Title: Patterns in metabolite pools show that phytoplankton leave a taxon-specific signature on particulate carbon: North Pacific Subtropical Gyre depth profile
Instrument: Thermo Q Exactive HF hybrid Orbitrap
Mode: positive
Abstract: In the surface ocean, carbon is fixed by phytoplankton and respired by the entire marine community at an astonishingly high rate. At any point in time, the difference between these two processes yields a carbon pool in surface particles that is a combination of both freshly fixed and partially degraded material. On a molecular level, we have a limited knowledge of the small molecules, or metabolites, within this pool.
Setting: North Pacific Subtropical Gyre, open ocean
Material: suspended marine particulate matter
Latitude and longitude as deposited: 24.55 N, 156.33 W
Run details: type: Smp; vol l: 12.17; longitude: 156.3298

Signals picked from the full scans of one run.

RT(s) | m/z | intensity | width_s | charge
21 | 188.564 | 3.2e4 | 18 | -
21 | 152.995 | 9.2e4 | 29 | -
21 | 118.069 | 6.4e4 | 28 | -
21 | 145.035 | 6.1e4 | 29 | -
21 | 110.522 | 5.5e4 | 15 | -
21 | 183.138 | 3.3e4 | 26 | -
21 | 163.148 | 2.8e4 | 25 | -
22 | 136.062 | 7.5e4 | 2 | -
22 | 149.060 | 4.4e4 | 27 | -
22 | 259.148 | 2.9e4 | 23 | -
23 | 149.092 | 5.9e4 | 29 | -
23 | 213.185 | 4.5e4 | 25 | -
23 | 91.051 | 6.7e4 | 29 | -
23 | 171.102 | 3.4e4 | 4 | -
23 | 115.087 | 2.0e5 | 29 | -
23 | 172.108 | 1.8e5 | 29 | -
23 | 238.130 | 4.4e4 | 29 | -
23 | 227.201 | 3.4e4 | 27 | -
23 | 187.119 | 2.8e4 | 28 | -
24 | 154.134 | 6.2e4 | 29 | -
24 | 130.069 | 3.2e4 | 28 | -
24 | 134.064 | 3.8e4 | 30 | -
25 | 149.056 | 2.6e4 | 28 | -
25 | 214.115 | 4.7e4 | 11 | -
25 | 176.103 | 4.1e4 | 30 | -
25 | 195.102 | 3.7e4 | 27 | -
25 | 231.116 | 2.6e4 | 21 | -
25 | 181.086 | 2.7e4 | 17 | -
26 | 169.086 | 3.8e4 | 27 | -
26 | 171.102 | 3.5e4 | 5 | -
26 | 99.014 | 3.1e4 | 27 | -
26 | 115.095 | 4.6e4 | 22 | -
27 | 131.045 | 6.5e4 | 29 | -
27 | 111.040 | 3.5e4 | 22 | -
28 | 133.097 | 2.0e5 | 29 | -
28 | 133.061 | 1.3e5 | 30 | -
28 | 128.082 | 1.1e5 | 29 | -
28 | 132.077 | 4.1e4 | 29 | -
28 | 118.098 | 3.1e4 | 28 | -
28 | 200.103 | 2.8e4 | 28 | -
28 | 116.082 | 1.5e5 | 29 | -
29 | 177.087 | 4.1e4 | 29 | -
29 | 214.900 | 3.9e4 | 6 | -
29 | 109.029 | 1.5e5 | 2 | -
29 | 99.045 | 1.3e5 | 3 | -
29 | 97.029 | 1.3e5 | 1 | -
29 | 110.522 | 4.8e4 | 7 | -
29 | 129.055 | 4.5e4 | 6 | -
29 | 141.055 | 3.7e4 | 9 | -
29 | 92.035 | 3.0e4 | 30 | -
30 | 136.062 | 7.9e4 | 11 | -
30 | 214.064 | 4.3e4 | 8 | -
30 | 271.227 | 3.0e4 | 21 | -
30 | 171.102 | 3.4e4 | 2 | -
30 | 436.343 | 3.4e4 | 24 | -
31 | 102.055 | 2.2e5 | 29 | -
31 | 143.082 | 1.2e5 | 30 | -
31 | 134.045 | 1.1e5 | 29 | -
31 | 248.051 | 5.5e4 | 26 | -
31 | 171.088 | 3.2e4 | 29 | -
31 | 114.067 | 3.8e5 | 29 | 1
31 | 195.123 | 7.7e4 | 20 | -
31 | 211.119 | 4.8e4 | 29 | -
31 | 183.102 | 3.7e4 | 25 | -
31 | 180.990 | 3.6e4 | 29 | -
31 | 241.216 | 3.5e4 | 27 | -
31 | 142.134 | 2.8e4 | 29 | -
31 | 186.088 | 1.0e5 | 29 | -
31 | 146.093 | 6.9e4 | 29 | -
32 | 188.103 | 8.0e4 | 29 | -
32 | 202.083 | 2.8e4 | 28 | -
33 | 132.066 | 8.3e4 | 29 | -
33 | 143.045 | 4.1e4 | 30 | -
33 | 143.040 | 1.2e5 | 4 | -
33 | 120.024 | 1.1e5 | 3 | -
33 | 126.972 | 1.0e5 | 2 | -
33 | 125.964 | 8.9e4 | 2 | -
33 | 158.003 | 6.1e4 | 3 | -
33 | 178.991 | 6.0e4 | 4 | -
33 | 130.008 | 5.1e4 | 2 | -
33 | 166.991 | 4.6e4 | 2 | -
33 | 251.929 | 4.2e4 | 2 | -
33 | 167.999 | 3.5e4 | 4 | -
33 | 148.019 | 3.0e4 | 2 | -
33 | 138.980 | 2.8e4 | 2 | -
33 | 138.480 | 1.2e5 | 2 | -
33 | 120.066 | 3.4e4 | 29 | -
33 | 102.014 | 2.7e4 | 2 | -
33 | 155.975 | 2.7e4 | 4 | -
34 | 195.088 | 1.1e5 | 22 | -
34 | 139.982 | 5.9e4 | 29 | -
35 | 194.041 | 2.7e5 | 1 | -
35 | 180.062 | 2.6e5 | 1 | -
35 | 157.046 | 2.4e5 | 1 | -
35 | 333.430 | 3.7e5 | 2 | -
35 | 352.953 | 3.6e5 | 2 | -
35 | 188.987 | 3.6e5 | 1 | -
35 | 274.460 | 3.3e5 | 2 | -
35 | 248.955 | 3.3e5 | 1 | -
35 | 169.977 | 3.0e5 | 1 | -
